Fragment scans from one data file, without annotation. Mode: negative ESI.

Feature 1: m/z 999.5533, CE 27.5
71.0125	10
85.0283	3
89.0232	9
101.0232	8
113.0234	4
113.0961	2
119.0341	3
125.0234	2
165.1275	3
179.0552	4
181.1228	3
195.1381	3
211.1336	3
221.1543	2
235.0822	2
247.2065	5
273.1857	4
291.1967	36
292.2001	3
309.2071	100
310.2106	8
311.2230	2
397.1349	14
415.1458	6
689.3381	7
707.3499	16
708.3549	3
981.5482	2
999.5521	10

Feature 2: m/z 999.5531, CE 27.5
71.0125	9
85.0283	2
87.0075	2
89.0232	8
97.0283	2
101.0233	7
111.0804	4
113.0233	3
119.0339	2
125.0233	2
165.1277	3
179.0552	3
197.1176	19
211.1335	4
247.2064	3
291.1966	33
292.2000	3
309.2070	100
310.2105	8
397.1348	17
415.1455	10
689.3398	3
707.3495	6
999.5546	3

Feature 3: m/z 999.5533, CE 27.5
71.0125	10
85.0283	3
87.0075	2
89.0232	9
97.0282	2
101.0232	8
111.0804	5
113.0233	4
119.0339	2
125.0234	2
165.1273	2
179.0555	3
181.1228	2
197.1176	22
211.1332	4
247.2062	3
273.1855	2
291.1966	28
292.2000	2
309.2070	100
310.2106	9
397.1348	18
415.1458	9
689.3385	5
707.3489	11
708.3532	2
999.5521	7

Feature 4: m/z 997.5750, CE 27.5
71.0126	16
73.0282	2
85.0283	5
87.0076	4
89.0232	13
97.0282	2
101.0233	11
111.0076	4
113.0233	6
119.0340	3
125.0234	4
161.0448	4
165.1277	2
179.0552	4
195.1385	7
221.0653	2
223.1335	5
235.0820	5
275.2016	5
291.1967	30
292.1994	2
293.2123	100
294.2158	10
323.2229	59
324.2265	5
379.1242	3
397.1353	33
398.1391	2
415.1456	14
703.3499	2
721.3660	6

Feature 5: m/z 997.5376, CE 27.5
71.0126	28
83.0126	5
85.0283	7
87.0076	8
89.0232	22
97.0284	7
101.0233	19
111.0807	5
113.0233	11
119.0339	6
125.0234	8
125.0962	6
163.1120	6
165.1275	5
179.0554	7
185.1175	5
191.1433	5
197.1178	17
209.1178	14
211.1333	9
235.0820	5
245.1910	13
263.2011	5
289.1811	43
291.1966	45
293.2124	21
305.1759	5
307.1916	47
309.2071	100
310.2107	7
397.1352	38
415.1458	18
705.3329	5
707.3488	6
979.5245	6
997.5380	9

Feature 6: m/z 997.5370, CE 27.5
71.0125	24
83.0127	4
85.0283	6
87.0075	5
89.0232	19
96.9589	12
97.0283	5
97.0646	5
101.0232	18
113.0233	11
119.0340	5
125.0234	6
125.0962	6
143.0341	4
163.1119	5
165.1278	5
179.0555	8
185.1176	7
191.1438	4
197.1173	6
209.1177	14
211.1334	6
235.0827	5
245.1906	12
247.2063	4
289.1810	45
291.1967	33
293.2117	4
307.1915	43
309.2070	100
310.2108	6
397.1348	33
415.1461	13
707.3475	8
899.4688	6
997.5369	13

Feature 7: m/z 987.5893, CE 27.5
167.1432	2
183.1382	2
195.1383	10
277.2172	3
293.2122	7
311.2226	100
312.2260	8
397.1349	5

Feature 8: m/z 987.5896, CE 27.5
71.0125	9
85.0282	2
87.0076	2
89.0232	8
101.0232	7
113.0233	4
113.0961	2
119.0339	2
125.0234	3
129.0911	4
181.1226	4
197.1175	7
199.1335	3
211.1333	12
235.0818	4
277.2171	23
278.2204	2
293.2121	10
311.2226	100
312.2263	8
397.1348	38
398.1388	3
415.1455	14

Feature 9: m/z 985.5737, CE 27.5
69.0333	2
71.0125	12
85.0282	9
87.0075	3
89.0232	11
97.0283	3
101.0233	9
113.0233	5
119.0340	3
125.0234	3
137.0961	2
161.0447	2
171.1018	26
179.0553	4
183.1383	2
211.1334	11
229.1441	8
235.0817	4
277.2173	17
291.1970	4
293.2123	7
295.2281	2
309.2072	14
311.2224	6
327.2175	100
328.2209	6
397.1348	25
415.1455	16
587.4311	3
707.3493	6
725.3597	5

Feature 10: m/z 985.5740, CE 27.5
69.0333	2
71.0125	16
73.0282	2
83.0126	2
85.0282	10
87.0075	4
89.0232	13
97.0282	4
101.0232	12
113.0233	7
119.0339	4
125.0233	4
137.0961	2
143.0340	2
161.0446	3
171.1018	24
179.0550	3
183.1381	3
197.1176	2
211.1333	10
229.1442	7
235.0822	4
277.2172	30
278.2210	2
291.1967	4
295.2279	6
309.2068	13
327.2175	100
328.2211	6
397.1349	50
398.1386	2
415.1457	16
675.3591	3
707.3484	5
725.3602	3

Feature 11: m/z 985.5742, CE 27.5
71.0125	3
89.0232	2
101.0232	2
153.1275	3
181.1226	3
197.1177	2
247.2064	4
273.1862	2
277.2173	7
291.1966	24
309.2070	100
310.2104	7
397.1348	11
415.1459	4

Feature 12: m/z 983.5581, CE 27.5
71.0125	15
73.0281	2
85.0282	3
87.0075	4
89.0231	14
97.0282	4
101.0232	12
111.0804	7
113.0233	6
119.0340	3
125.0234	4
143.0341	2
161.0447	3
169.1228	2
171.1019	2
179.0552	4
195.1381	6
197.1176	27
211.1331	5
223.1333	6
235.0819	4
247.2066	2
275.2010	5
291.1966	22
292.2002	2
293.2121	100
294.2156	8
309.2069	76
310.2103	7
379.1253	2
397.1346	32
398.1381	3
415.1456	21
585.4152	2
707.3491	4

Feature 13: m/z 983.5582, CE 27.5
71.0126	18
73.0281	2
85.0284	4
87.0076	3
89.0232	16
97.0282	2
101.0233	13
113.0234	8
119.0341	4
125.0233	4
161.0445	3
165.1279	3
179.0552	6
181.1224	3
195.1384	9
211.1331	4
223.1336	6
235.0823	3
247.2068	3
273.1862	3
275.2017	5
291.1966	34
292.1991	3
293.2122	94
294.2155	8
309.2071	100
310.2104	7
397.1350	31
398.1378	2
415.1463	13
689.3374	9
690.3419	3
707.3497	19
708.3535	3
914.4911	2
983.5579	15

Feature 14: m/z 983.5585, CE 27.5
71.0125	15
85.0284	4
87.0076	4
89.0232	12
97.0283	4
101.0232	11
113.0233	7
119.0341	3
125.0232	4
161.0447	2
165.1276	6
179.0554	4
179.1438	2
195.1384	7
197.1179	5
211.1339	2
223.1333	7
235.0825	4
247.2062	5
273.1855	2
275.2017	5
291.1967	56
292.2002	5
293.2122	100
294.2155	9
309.2071	97
310.2104	9
397.1350	32
398.1399	3
415.1458	18

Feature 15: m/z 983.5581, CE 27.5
71.0125	17
73.0282	2
85.0283	4
87.0075	4
89.0232	13
97.0283	3
101.0233	11
111.0804	8
113.0233	8
119.0340	4
125.0234	5
143.0339	2
161.0448	3
169.1225	3
179.0554	4
195.1384	8
197.1176	38
198.1212	2
211.1334	8
223.1336	5
235.0823	4
263.2017	2
275.2015	6
291.1965	16
293.2122	100
294.2157	8
309.2070	92
310.2105	8
397.1350	34
398.1378	3
415.1458	22
585.4179	3
689.3416	2
691.3555	4
707.3468	3

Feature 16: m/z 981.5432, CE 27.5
71.0125	18
85.0282	5
87.0076	4
89.0232	13
97.0283	4
97.0646	3
101.0232	13
113.0234	8
119.0340	4
125.0233	5
125.0961	4
143.0341	3
161.0445	3
163.1119	5
179.0553	6
185.1175	4
191.1437	4
195.1382	7
209.1178	9
211.1333	3
223.1338	5
235.0819	4
245.1908	9
263.2020	3
275.2018	4
289.1810	47
290.1848	4
291.1967	13
293.2122	100
294.2157	9
307.1914	45
308.1947	4
309.2072	11
397.1349	32
415.1459	15
981.5454	5

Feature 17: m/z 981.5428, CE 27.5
71.0125	14
85.0283	3
87.0075	4
89.0232	13
101.0232	11
109.0648	6
111.0441	3
113.0233	6
119.0339	3
125.0234	4
143.0341	2
161.0446	3
179.0553	4
195.1384	8
223.1333	5
235.0820	4
245.1910	4
275.2014	4
289.1809	88
290.1845	8
291.1962	2
293.2122	100
294.2155	8
307.1911	5
309.2068	2
379.1251	3
397.1349	36
398.1379	2
415.1454	14
687.3224	4

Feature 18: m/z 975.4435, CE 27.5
148.0520	99
149.0554	5
163.0755	100
164.0789	5
253.0925	6
327.2175	12
367.1393	2
563.3055	2

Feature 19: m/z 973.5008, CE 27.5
69.0332	3
71.0125	14
72.9919	3
73.0282	6
85.0283	2
87.0076	4
88.9868	5
89.0231	10
96.9588	2
99.9246	11
101.0234	8
113.0233	5
115.0025	2
116.9274	100
117.0183	8
117.9275	8
119.0339	3
125.0236	3
171.1020	2
195.1384	4
197.1175	12
205.1227	5
211.1336	3
223.1336	36
235.0814	3
291.1963	13
309.2070	47
310.2109	3
311.2230	3
379.1247	3
397.1350	24
415.1470	7
603.2659	4
621.2758	10
707.3539	3
913.4816	4

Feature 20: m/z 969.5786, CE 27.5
71.0125	11
85.0282	3
87.0074	3
89.0232	10
101.0232	8
113.0233	5
116.9275	9
119.0339	2
125.0233	3
179.0552	3
195.1384	18
223.1336	4
235.0815	3
275.2019	3
277.2172	11
293.2122	79
294.2154	7
295.2277	100
296.2312	8
397.1349	27
415.1458	17
571.4366	3
693.3696	2

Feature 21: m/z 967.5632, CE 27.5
71.0125	6
89.0232	5
101.0232	5
113.0233	3
195.1383	7
223.1334	5
275.2012	4
293.2121	100
294.2154	9
397.1347	16
415.1454	11
691.3544	2

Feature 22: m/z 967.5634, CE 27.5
71.0125	20
73.0281	3
85.0283	5
87.0074	5
89.0231	16
97.0282	4
101.0232	14
111.0804	9
113.0233	8
119.0338	4
125.0234	7
143.0340	3
161.0447	3
169.1226	4
179.0553	5
197.1176	44
198.1206	2
199.1331	3
211.1333	8
221.0657	3
235.0817	6
263.2017	3
277.2171	49
278.2206	4
287.0768	2
291.1966	21
305.0876	3
309.2069	100
310.2104	8
379.1245	4
397.1347	43
398.1384	3
415.1455	17
689.3367	2

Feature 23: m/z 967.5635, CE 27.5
71.0125	17
73.0283	2
85.0281	4
87.0075	4
89.0232	13
97.0282	5
101.0232	11
111.0803	2
113.0233	7
119.0339	3
125.0234	6
143.0340	3
161.0445	3
163.1125	2
165.1278	3
171.1018	2
179.0554	4
197.1177	10
211.1336	3
221.0663	2
235.0820	5
247.2061	4
273.1862	2
277.2171	43
278.2206	3
291.1966	49
292.1999	3
305.0868	2
309.2070	100
310.2104	7
379.1249	3
397.1350	31
415.1459	11

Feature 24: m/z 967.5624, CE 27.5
71.0125	35
72.9919	4
73.0281	6
85.0282	10
87.0075	8
89.0231	30
97.0284	6
101.0232	25
113.0233	15
116.9276	13
119.0339	6
125.0234	12
143.0333	4
161.0446	7
171.1017	46
179.0554	10
195.1382	5
211.1332	36
235.0817	10
251.1646	8
253.0919	4
277.2173	100
278.2216	11
289.1797	5
291.1967	72
292.1994	5
293.2130	18
305.0881	4
309.2074	25
379.1240	18
397.0840	4
397.1350	81
398.1376	7
415.1468	17
671.3220	5
675.3546	6

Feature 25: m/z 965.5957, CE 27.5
71.0125	2
78.9577	5
89.0231	2
110.9841	4
185.0214	3
277.2176	3
279.2328	100
280.2360	9
289.1817	2
291.1963	4
293.2121	7
307.1920	3
397.1353	4
447.2516	46
448.2555	5

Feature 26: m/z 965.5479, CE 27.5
71.0125	17
73.0282	2
85.0282	4
87.0075	4
89.0232	15
97.0283	3
101.0232	13
109.0647	7
111.0440	2
113.0233	7
119.0338	4
125.0233	5
143.0339	3
161.0446	4
179.0554	5
235.0820	4
245.1910	6
277.2172	47
278.2202	4
289.1809	100
290.1843	8
307.1915	9
379.1247	5
397.1349	35
398.1382	2
415.1456	10
687.3240	2

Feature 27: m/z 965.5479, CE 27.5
71.0125	17
73.0282	2
85.0282	4
87.0075	4
89.0232	15
97.0283	3
101.0232	13
109.0647	7
111.0440	2
113.0233	7
119.0338	4
125.0233	5
143.0339	3
161.0446	4
179.0554	5
235.0820	4
245.1910	6
277.2172	47
278.2202	4
289.1809	100
290.1843	8
307.1915	9
379.1247	5
397.1349	35
398.1382	2
415.1456	10
687.3240	2

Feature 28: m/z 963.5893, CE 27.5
69.0332	2
71.0125	18
73.0282	2
83.0125	2
85.0282	9
87.0074	4
89.0231	14
97.0283	4
101.0232	12
113.0232	6
119.0338	3
125.0233	5
137.0961	2
143.0338	2
161.0446	2
171.1017	20
179.0553	3
211.1333	11
221.1179	2
229.1439	7
235.0820	4
255.2326	35
256.2360	2
291.1967	3
309.2070	8
327.2175	100
328.2208	7
397.1348	52
398.1389	4
415.1455	16
565.4490	2
653.3751	6
707.3495	5
725.3588	2

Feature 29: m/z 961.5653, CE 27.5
78.9578	8
110.9841	6
167.0107	3
185.0212	4
277.2171	100
278.2205	10
445.2360	52
446.2392	7

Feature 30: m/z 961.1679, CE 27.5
93.0334	6
137.0233	6
229.0139	5
242.0216	11
243.0296	27
253.0138	22
255.0296	5
258.0168	11
259.0245	20
271.0247	52
272.0318	29
273.0394	8
281.0089	18
282.0167	5
283.0245	29
285.0401	8
298.0120	4
299.0193	29
301.0352	69
302.0392	7
311.0196	3
313.0353	10
329.0302	31
331.0461	35
373.0553	4
389.0284	7
401.0514	3
419.0633	7
437.0511	4
703.0937	3
823.1359	5
841.1265	21
842.1325	5
871.1370	7
943.1565	5
961.1672	100

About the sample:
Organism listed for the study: Bombax ceiba
Instrument: Q Exactive
Dataset: Reference metabolome of Bombax ceiba, several tissues, redundant spectra removed
